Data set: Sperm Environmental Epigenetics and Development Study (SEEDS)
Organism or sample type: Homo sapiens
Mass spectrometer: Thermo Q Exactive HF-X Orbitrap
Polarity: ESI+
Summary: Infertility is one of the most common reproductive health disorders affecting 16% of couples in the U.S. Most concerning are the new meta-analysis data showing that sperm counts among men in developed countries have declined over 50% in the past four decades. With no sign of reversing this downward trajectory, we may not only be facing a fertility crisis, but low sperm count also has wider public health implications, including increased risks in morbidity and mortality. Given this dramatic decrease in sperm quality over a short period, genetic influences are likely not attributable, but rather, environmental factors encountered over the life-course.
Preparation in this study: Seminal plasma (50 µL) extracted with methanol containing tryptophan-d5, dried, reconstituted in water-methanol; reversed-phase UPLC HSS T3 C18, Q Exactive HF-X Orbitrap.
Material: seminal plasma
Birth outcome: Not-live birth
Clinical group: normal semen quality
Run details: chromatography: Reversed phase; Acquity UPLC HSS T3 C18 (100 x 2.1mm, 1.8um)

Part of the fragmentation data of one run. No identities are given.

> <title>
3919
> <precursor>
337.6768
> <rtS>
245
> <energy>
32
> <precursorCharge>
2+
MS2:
70.0652	21
84.0444	100
86.0966	78
110.0715	35
132.1020	21
288.1496	38
297.1562	42
397.1827	22
414.2086	20
525.2420	28

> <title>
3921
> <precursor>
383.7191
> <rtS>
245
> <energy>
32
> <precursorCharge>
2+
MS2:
84.0809	52
86.0966	29
110.0715	100
129.1024	52
141.1025	18
156.0770	34
372.2094	16
372.4641	23
379.2115	22
379.4615	27

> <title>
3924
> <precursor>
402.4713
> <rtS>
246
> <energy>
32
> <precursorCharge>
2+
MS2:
60.0448	43
84.0447	34
84.0807	45
86.0967	40
110.0714	100
129.1024	44
173.0907	66
396.5303	36
494.2460	39
502.7607	56

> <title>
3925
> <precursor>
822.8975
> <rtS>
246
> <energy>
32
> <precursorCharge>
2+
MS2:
129.1024	20
156.0766	20
718.2587	18
778.3903	19
800.4002	15
800.8884	49
801.3905	18
813.8958	44
814.3906	21
822.8900	100

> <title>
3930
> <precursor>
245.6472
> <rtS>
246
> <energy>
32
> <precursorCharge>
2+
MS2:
56.0498	27
74.0600	66
84.0445	46
84.0809	28
86.0965	17
129.1024	100
183.9122	29
240.1341	43
371.2299	20
389.2384	15

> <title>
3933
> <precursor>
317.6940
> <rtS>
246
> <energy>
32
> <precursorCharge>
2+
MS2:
84.0809	37
85.0285	25
110.0714	12
115.0754	25
241.1072	33
255.1777	15
264.1844	12
286.1780	34
317.6942	100
350.2321	12

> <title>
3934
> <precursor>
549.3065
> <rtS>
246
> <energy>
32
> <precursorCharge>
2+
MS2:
84.0808	26
86.0966	13
110.0715	42
129.1024	42
156.0770	23
201.1234	24
534.2579	16
534.5920	12
543.2618	11
549.3035	100

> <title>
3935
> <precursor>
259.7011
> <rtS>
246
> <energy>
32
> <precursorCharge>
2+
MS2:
84.0810	23
112.1122	36
160.0607	14
213.1627	10
214.1434	11
250.6964	39
251.1981	14
259.7015	100
389.2772	9
407.2905	17

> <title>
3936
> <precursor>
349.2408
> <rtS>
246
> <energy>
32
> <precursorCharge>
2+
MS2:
84.0803	29
98.0970	43
176.0917	64
212.1520	30
221.1563	49
280.2140	100
331.2283	55
340.2372	56
340.7387	26
504.3794	38

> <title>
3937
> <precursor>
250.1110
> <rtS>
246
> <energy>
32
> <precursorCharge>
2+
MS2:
69.0702	35
86.0966	93
88.0394	88
110.0715	100
188.0923	23
253.0932	42
269.1644	20
308.0994	40
332.0963	25
333.0867	21

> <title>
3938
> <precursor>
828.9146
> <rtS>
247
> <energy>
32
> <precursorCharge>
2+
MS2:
200.0412	23
290.1087	22
738.3759	22
749.3907	27
760.3797	21
791.8966	23
797.8953	25
806.8894	100
807.3894	64
819.9070	21

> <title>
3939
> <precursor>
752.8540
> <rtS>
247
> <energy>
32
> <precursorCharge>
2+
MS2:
129.1034	4
187.1443	30
218.1498	4
601.2670	6
645.7878	33
646.2885	14
708.3257	4
752.8576	100
1290.5730	14
1291.5747	4

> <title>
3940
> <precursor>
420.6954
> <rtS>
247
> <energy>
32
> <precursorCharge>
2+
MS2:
70.0653	8
84.0809	46
86.0968	28
110.0715	100
129.1026	50
156.0764	30
195.1125	7
201.1231	12
302.8089	7
414.5651	10

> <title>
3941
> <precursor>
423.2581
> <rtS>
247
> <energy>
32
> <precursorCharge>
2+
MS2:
70.0652	60
84.0445	13
84.0808	54
110.0714	19
129.1023	76
147.1132	14
203.1025	23
204.1354	17
275.1719	16
423.2585	100

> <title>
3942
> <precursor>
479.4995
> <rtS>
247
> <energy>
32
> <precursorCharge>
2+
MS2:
84.0441	11
84.0809	30
86.0963	27
88.0392	11
98.0965	10
110.0714	100
129.1024	29
156.0768	19
201.1236	54
209.1290	9

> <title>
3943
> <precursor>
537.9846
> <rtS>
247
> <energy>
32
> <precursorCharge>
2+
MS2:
84.0807	37
86.0963	28
110.0714	100
112.1119	21
129.1025	51
156.0769	66
201.1239	66
692.8719	19
693.3879	19
702.8398	18

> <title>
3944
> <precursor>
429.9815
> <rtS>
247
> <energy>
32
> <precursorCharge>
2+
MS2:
70.0650	17
84.0811	41
86.0964	49
88.0394	22
110.0717	100
129.1021	58
156.0769	34
201.1232	74
411.1127	18
529.3057	17

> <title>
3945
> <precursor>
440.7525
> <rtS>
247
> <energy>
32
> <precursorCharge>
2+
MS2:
84.0807	33
86.0966	53
88.0392	30
110.0714	100
129.1027	33
156.0767	39
201.1235	86
202.1246	36
259.0935	33
293.1128	39

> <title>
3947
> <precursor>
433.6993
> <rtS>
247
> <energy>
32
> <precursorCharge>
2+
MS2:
84.0809	39
86.0965	44
88.0394	22
110.0713	100
129.1025	56
156.0773	25
158.0932	18
186.0890	13
201.1237	96
490.9293	22

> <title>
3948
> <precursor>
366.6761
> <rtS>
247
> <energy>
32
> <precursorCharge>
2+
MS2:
70.0653	44
84.0809	67
129.1024	100
197.1042	12
203.1031	19
240.1344	10
360.5381	10
429.7441	26
430.2418	12
529.3089	17

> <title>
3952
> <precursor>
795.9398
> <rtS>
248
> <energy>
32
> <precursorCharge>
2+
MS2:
110.0717	20
129.1027	9
156.0772	14
201.1232	8
229.1160	4
266.1614	5
343.1600	6
414.1962	5
787.4130	4
795.9308	100

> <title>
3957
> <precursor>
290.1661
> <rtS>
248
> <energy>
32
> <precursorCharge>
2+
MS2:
70.0653	100
86.0961	11
110.0712	67
116.0706	38
156.0768	10
202.1064	12
244.1160	9
290.1652	36
367.2091	9
395.2035	8

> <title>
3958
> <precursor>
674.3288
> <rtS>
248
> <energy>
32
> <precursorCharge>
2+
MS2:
129.1026	12
227.0647	10
355.1627	7
552.3007	10
576.3120	8
665.3152	13
665.8162	14
674.3286	100
691.3314	9
819.4433	7

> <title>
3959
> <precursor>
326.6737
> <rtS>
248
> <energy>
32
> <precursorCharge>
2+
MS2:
70.0651	100
74.0598	90
84.0446	60
84.0806	39
86.0967	34
98.9847	61
110.0716	70
203.1025	53
308.6631	33
317.6682	74

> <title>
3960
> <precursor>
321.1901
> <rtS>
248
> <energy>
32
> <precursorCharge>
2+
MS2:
81.0697	33
84.0808	22
85.0285	100
86.0320	35
99.0803	33
100.0843	28
129.1027	37
145.0494	39
146.0534	19
402.2459	21

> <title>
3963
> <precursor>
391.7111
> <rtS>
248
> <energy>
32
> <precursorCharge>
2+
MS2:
70.0657	26
71.0859	15
72.0810	12
84.0448	11
84.0807	12
110.0709	37
129.1032	12
149.0236	100
167.0345	17
323.1014	11

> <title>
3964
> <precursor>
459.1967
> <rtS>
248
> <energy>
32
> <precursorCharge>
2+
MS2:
72.0811	26
84.0446	32
84.0808	44
86.0967	18
110.0714	100
129.1020	76
156.0775	25
185.0919	38
229.0824	32
661.3151	17

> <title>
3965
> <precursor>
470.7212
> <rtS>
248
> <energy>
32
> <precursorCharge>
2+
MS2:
70.0653	95
72.0811	25
84.0446	27
84.0810	44
110.0718	53
129.1021	83
187.1447	85
213.1245	100
448.1900	59
555.9179	33

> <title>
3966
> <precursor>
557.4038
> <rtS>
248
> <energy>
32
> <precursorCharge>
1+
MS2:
70.0653	22
84.0811	15
86.0964	12
110.0712	32
129.1023	12
136.0758	11
187.1446	13
302.7791	13
539.3873	18
557.4111	100

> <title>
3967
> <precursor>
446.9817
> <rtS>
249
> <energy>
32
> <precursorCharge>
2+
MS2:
70.0652	31
84.0442	32
84.0806	39
86.0962	43
110.0718	100
129.1022	43
156.0767	20
201.1233	52
270.1936	21
500.5879	21

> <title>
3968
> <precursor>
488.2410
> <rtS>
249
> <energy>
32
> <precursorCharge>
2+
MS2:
70.0653	32
72.0808	100
84.0447	47
84.0811	66
101.0719	41
110.0722	62
129.1024	89
130.0501	54
147.0769	70
234.1096	36

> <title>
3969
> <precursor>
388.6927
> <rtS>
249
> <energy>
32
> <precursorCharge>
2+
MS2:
70.0649	13
84.0442	34
84.0807	23
86.0966	100
88.0391	18
129.1014	49
132.1020	40
240.1348	17
254.1255	16
644.2816	19

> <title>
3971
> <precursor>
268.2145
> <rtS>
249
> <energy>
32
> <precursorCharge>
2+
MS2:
58.0654	23
84.0810	24
112.1119	34
213.1612	14
250.6963	30
259.2089	10
259.7015	94
260.2032	24
268.2144	100
407.2916	24

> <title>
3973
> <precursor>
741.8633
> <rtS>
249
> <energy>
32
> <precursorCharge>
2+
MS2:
110.0716	11
129.1023	23
157.0972	11
187.1439	44
445.2399	15
629.7871	20
634.7977	100
635.2982	43
741.8661	56
1268.5791	12

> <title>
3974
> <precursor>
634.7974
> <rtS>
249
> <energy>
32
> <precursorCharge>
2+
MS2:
101.0709	7
110.0716	12
129.1023	11
157.0974	7
216.0972	5
218.1497	7
590.2732	8
625.7916	7
626.2869	6
634.7972	100

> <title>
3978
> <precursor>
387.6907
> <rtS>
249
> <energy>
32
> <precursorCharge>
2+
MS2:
84.0446	25
86.0965	100
88.0394	23
132.1020	48
247.1281	18
254.1241	21
271.1509	16
400.1924	11
528.2565	12
643.2776	20

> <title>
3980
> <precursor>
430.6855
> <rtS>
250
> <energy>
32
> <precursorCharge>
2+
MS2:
84.0443	28
84.0808	48
86.0964	33
88.0394	36
110.0717	62
129.1024	100
154.0501	47
201.1239	59
262.1405	30
480.9318	34

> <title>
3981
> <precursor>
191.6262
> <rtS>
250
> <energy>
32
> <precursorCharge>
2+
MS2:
86.0965	67
110.0715	24
127.9563	43
144.9588	28
145.9668	85
156.0771	100
159.9452	30
163.9772	39
177.9566	72
269.1598	19

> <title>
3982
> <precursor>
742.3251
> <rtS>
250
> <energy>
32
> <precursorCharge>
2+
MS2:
129.1025	36
157.0974	20
185.0918	12
187.1442	49
295.1419	14
445.2406	31
629.7872	32
634.7974	100
635.2974	52
946.4177	15

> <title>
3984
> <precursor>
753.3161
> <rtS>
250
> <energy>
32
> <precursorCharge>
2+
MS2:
129.1027	10
157.0974	3
187.1441	7
640.7802	3
645.7870	7
646.2939	5
675.2446	4
744.8120	3
753.3235	100
1290.5725	2

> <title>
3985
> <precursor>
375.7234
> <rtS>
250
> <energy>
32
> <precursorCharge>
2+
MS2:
63.3209	41
84.0448	37
84.0806	65
110.0717	49
156.0781	100
170.6762	34
231.7413	37
240.4800	44

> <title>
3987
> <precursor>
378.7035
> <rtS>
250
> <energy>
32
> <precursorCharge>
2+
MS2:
70.0657	21
84.0446	38
86.0969	56
102.0549	21
166.0977	20
313.1598	40
322.1630	33
351.0649	41
369.6931	57
378.7039	100

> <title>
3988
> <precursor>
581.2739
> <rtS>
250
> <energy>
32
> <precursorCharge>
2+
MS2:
84.0446	45
110.0718	44
129.1020	43
130.0503	46
141.0658	34
147.0764	78
159.0768	43
187.0714	36
234.1082	100
928.4163	27

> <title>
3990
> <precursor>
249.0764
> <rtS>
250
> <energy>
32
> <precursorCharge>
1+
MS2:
60.9428	5
84.9593	8
174.8995	11
190.8726	5
192.9097	8
204.9853	5
220.9070	11
234.9501	32
249.0756	100

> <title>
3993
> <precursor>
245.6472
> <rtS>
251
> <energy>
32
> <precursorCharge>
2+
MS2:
74.0602	63
84.0444	48
84.0807	30
113.0349	34
129.1025	100
183.9122	97
199.9431	25
213.9606	29
217.9545	43
240.1340	46

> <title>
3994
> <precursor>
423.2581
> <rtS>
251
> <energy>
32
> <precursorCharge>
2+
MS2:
60.0447	32
70.0653	68
72.0807	23
84.0444	24
84.0809	57
86.0965	62
106.0501	49
110.0717	100
129.1026	67
389.2164	29

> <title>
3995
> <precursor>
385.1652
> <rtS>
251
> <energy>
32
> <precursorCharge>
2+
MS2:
70.0653	56
72.0808	90
84.0444	46
84.0807	86
86.0963	80
110.0715	58
129.1026	100
182.0812	33
187.1444	40
357.0721	24

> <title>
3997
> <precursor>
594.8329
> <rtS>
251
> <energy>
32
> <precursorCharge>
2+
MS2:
84.0809	27
129.1024	77
130.0503	11
147.0769	15
186.1240	19
234.1088	18
585.8307	40
586.3226	60
586.8174	20
594.8344	100

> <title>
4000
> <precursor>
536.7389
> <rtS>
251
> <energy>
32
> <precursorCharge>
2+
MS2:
84.0444	31
84.0808	23
101.0709	30
110.0715	50
112.1121	28
129.1383	18
155.0815	25
183.0766	19
311.1347	30
536.7382	100

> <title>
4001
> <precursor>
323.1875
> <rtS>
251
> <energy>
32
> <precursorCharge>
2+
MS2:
70.0653	9
84.0444	7
86.0964	10
90.0550	10
257.6399	11
266.6455	40
267.1467	9
314.1826	21
314.6816	7
323.1868	100

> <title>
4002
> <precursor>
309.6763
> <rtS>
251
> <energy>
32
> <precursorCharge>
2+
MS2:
84.0445	43
84.0808	42
86.0965	74
102.0551	20
129.1023	100
132.1020	23
140.0705	27
240.1342	28
300.6711	52
301.1707	20

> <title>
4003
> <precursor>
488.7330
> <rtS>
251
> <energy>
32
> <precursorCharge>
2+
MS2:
72.0809	100
84.0443	27
84.0809	14
102.0549	17
106.0500	59
129.1024	40
240.1337	15
337.1501	15
355.1613	50
754.3386	30

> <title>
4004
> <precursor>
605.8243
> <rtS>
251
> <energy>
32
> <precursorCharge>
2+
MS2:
84.0445	8
84.0808	8
129.1021	18
140.0706	6
596.8210	38
597.3132	57
597.8083	17
605.8251	100
611.3129	7
724.3951	8

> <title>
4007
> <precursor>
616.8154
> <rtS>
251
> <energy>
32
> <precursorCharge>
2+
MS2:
110.0712	8
129.0661	3
129.1024	3
552.7890	4
594.3033	3
599.2924	4
607.8128	12
608.3036	17
608.7881	6
616.8154	100

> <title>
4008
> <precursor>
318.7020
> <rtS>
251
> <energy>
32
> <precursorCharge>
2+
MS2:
84.0808	37
85.0284	11
110.0714	16
115.0755	12
241.1068	13
256.1858	11
264.1842	12
287.1859	34
296.1921	14
318.7018	100

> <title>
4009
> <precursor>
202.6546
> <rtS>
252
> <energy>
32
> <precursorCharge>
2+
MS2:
84.0807	8
85.0760	10
112.1121	84
120.0804	6
129.1387	100
142.0857	6
146.0964	28
184.0974	11
189.0004	11
192.1017	41

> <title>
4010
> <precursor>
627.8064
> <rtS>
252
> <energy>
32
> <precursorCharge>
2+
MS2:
110.0714	62
129.1024	25
156.0772	20
612.1051	18
620.3357	17
620.5107	17
627.8052	100
670.3409	17
723.3698	23
723.6205	18

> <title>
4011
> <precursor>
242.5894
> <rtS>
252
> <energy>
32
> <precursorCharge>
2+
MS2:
112.0368	21
153.0498	16
171.0794	19
183.9121	27
184.5838	14
197.5919	100
198.0937	18
206.5972	40
224.0895	23
242.5891	62

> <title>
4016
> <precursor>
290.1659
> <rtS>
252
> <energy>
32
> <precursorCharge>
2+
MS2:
70.0653	100
86.0963	8
110.0715	64
116.0707	38
156.0772	7
258.0651	6
276.0768	11
290.1655	23
367.2066	9
395.2027	9

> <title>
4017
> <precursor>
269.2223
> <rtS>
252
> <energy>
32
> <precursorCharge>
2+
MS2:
58.0654	23
84.0807	25
112.1121	29
223.1755	9
251.7041	31
252.2048	10
260.7088	100
261.2112	29
269.2220	99
409.3077	19
